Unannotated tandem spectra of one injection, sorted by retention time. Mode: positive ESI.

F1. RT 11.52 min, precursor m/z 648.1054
strong [33-100%]: 648.1039
weak [0-8%]: 337.1019,380.2446,389.2514,409.2608,438.2787,467.8084,496.3372

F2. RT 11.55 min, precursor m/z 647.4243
strong [33-100%]: 647.4198
weak [0-8%]: 337.1030,563.3781

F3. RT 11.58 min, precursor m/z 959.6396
strong [33-100%]: 959.6370
weak [0-8%]: 417.2476

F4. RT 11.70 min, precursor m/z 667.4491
strong [33-100%]: 667.4504
weak [0-8%]: 409.2651,438.2897,467.3159,481.3021,564.3867,621.4207,651.4461,651.7693,665.5372

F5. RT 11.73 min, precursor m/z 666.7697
strong [33-100%]: 666.7706
medium [8-33%]: 651.4352
weak [0-8%]: 133.1008,163.1496,186.1217,189.1589,191.1816,203.1756,204.1813,217.1898,407.3647,438.2801,447.3002,452.2826,467.3085,475.2824,496.3265,505.3368,563.3763,648.5762,649.4161,651.7710,652.1080,663.4557,663.5110

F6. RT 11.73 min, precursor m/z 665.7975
strong [33-100%]: 117.0887,117.9619,123.1149,135.1196,136.0623,161.1307,189.1626,191.1792,203.1792,245.2297,389.2569,407.3641,429.2772,447.2892,496.3309,505.3372,621.4184,648.5686,651.4252,652.1100,663.5260

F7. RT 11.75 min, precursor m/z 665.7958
strong [33-100%]: 121.1014,157.1218,189.1619,191.1772,217.1924,245.2264,313.2043,389.2512,407.3692,409.2662,409.7653,438.2810,475.2817,563.3723,583.3939,621.4191,651.4462,651.7656,662.4786,663.4512,663.5103,663.6030

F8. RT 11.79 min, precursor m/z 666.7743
strong [33-100%]: 666.7696
medium [8-33%]: 191.1787,409.2666,447.2952,467.3093,648.5641,649.5781,652.1077
weak [0-8%]: 115.9634,394.2419,495.2639,496.2640,505.3327,551.3269,552.3297,608.3925

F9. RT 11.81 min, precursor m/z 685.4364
strong [33-100%]: 685.4357
weak [0-8%]: 685.2800

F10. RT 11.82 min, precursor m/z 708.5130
strong [33-100%]: 495.2680,551.3291,552.3340,607.3912,608.3953,663.4538,664.4597
medium [8-33%]: 439.2018,496.2708,609.4008,665.4614
weak [0-8%]: 553.3335,688.4777,705.7910

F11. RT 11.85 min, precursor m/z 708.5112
strong [33-100%]: 495.2671,551.3302,552.3328,607.3930,608.3955,663.4539,664.4583
medium [8-33%]: 439.2009,496.2699
weak [0-8%]: 497.2747,553.3337,609.4012,665.4610,687.4709,708.5193

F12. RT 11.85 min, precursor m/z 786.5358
strong [33-100%]: 124.0865,125.0818
medium [8-33%]: 123.0915,184.0733,551.3273,607.3881,663.4515,664.4517
weak [0-8%]: 126.0796,127.0857,495.2687,496.2670,608.3958,783.5417,783.8687,784.4852,784.5892,786.5250

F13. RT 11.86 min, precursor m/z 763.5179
strong [33-100%]: 101.0706
medium [8-33%]: 164.0067,184.0726
weak [0-8%]: 102.0731,120.9648,185.0752,498.3806,603.5359,625.5187,723.5000,760.5704,761.6166

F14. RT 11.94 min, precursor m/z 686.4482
strong [33-100%]: 686.4501
weak [0-8%]: 670.7720,671.1137,671.4625

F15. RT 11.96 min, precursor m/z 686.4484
strong [33-100%]: 686.4517
weak [0-8%]: 510.3290,533.3250,559.5191,670.7682,671.4526,683.4233

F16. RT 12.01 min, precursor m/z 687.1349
strong [33-100%]: 687.1347
medium [8-33%]: 685.4345
weak [0-8%]: 447.2952,452.2885,475.2897,510.3196,591.3664,671.1227,684.4493

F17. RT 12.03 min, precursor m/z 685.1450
strong [33-100%]: 496.3251,554.3807,670.7811,671.1133,671.7838,679.4690,683.4281

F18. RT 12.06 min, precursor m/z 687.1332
strong [33-100%]: 687.1355
medium [8-33%]: 685.4376
weak [0-8%]: 389.2512,409.2688,438.2868,452.2854,505.3381,525.8553,621.4230,670.7769,671.1203,679.4509,685.3603

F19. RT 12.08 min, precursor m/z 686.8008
strong [33-100%]: 686.8005
weak [0-8%]: 186.1247,313.2065,409.7734,438.7930,447.2906,496.3470,563.3606,621.4089,679.4649

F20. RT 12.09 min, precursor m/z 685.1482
strong [33-100%]: 409.2690,438.2885,447.2944,467.8062,505.3281,506.3328,683.4459

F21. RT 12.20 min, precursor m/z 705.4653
strong [33-100%]: 705.4649
weak [0-8%]: 690.1296,690.4592,690.7998

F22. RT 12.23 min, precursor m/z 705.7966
strong [33-100%]: 705.7994
weak [0-8%]: 690.1263,690.4790

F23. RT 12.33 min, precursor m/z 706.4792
strong [33-100%]: 706.4828
weak [0-8%]: 554.3713

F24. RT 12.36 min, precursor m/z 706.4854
strong [33-100%]: 706.4832
weak [0-8%]: 331.2192,409.2670,438.2876,551.3316

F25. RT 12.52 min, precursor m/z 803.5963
strong [33-100%]: 187.0346,639.5481,640.5497,803.5955
medium [8-33%]: 188.0377,800.4919
weak [0-8%]: 146.9798,148.9969,205.0483,619.4684,621.4754,641.5583,679.5673,743.4624,744.4724,745.4680,746.4800,747.4741,801.4712,801.5294

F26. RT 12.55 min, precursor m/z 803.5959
strong [33-100%]: 187.0358,639.5471,803.5933
medium [8-33%]: 188.0411,640.5498,800.4829
weak [0-8%]: 146.9679,146.9815,148.9970,619.4772,620.4790,621.4907,622.4896,639.4526,640.4932,641.5560,743.4609,747.4817,785.5824,786.5912,801.5436

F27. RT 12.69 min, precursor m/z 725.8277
strong [33-100%]: 725.8315
medium [8-33%]: 685.4365,723.5853
weak [0-8%]: 148.9944,496.3264,686.4402,722.6038,723.4800

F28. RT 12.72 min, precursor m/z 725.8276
strong [33-100%]: 725.8295
medium [8-33%]: 722.5989
weak [0-8%]: 685.4362,686.4404,723.5061,723.5894

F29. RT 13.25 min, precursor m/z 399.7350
strong [33-100%]: 337.2062
medium [8-33%]: 115.9628,116.9706,133.9729,136.9300,154.9414,163.0172,172.9509,190.9617,228.9807,319.1927,331.2178,338.2034,339.2075
weak [0-8%]: 98.9831,110.9783,125.0010,125.9904,149.9859,165.0139,192.9550,213.9783,228.9416,335.1747,355.2141,356.2248

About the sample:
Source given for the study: food metagenome
Instrument: maXis
Study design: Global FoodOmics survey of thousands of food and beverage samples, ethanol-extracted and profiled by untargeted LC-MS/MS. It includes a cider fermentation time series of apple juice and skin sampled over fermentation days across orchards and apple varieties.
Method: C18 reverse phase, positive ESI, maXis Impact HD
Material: food
Dataset: GFOP - Food - Plate1-26;28
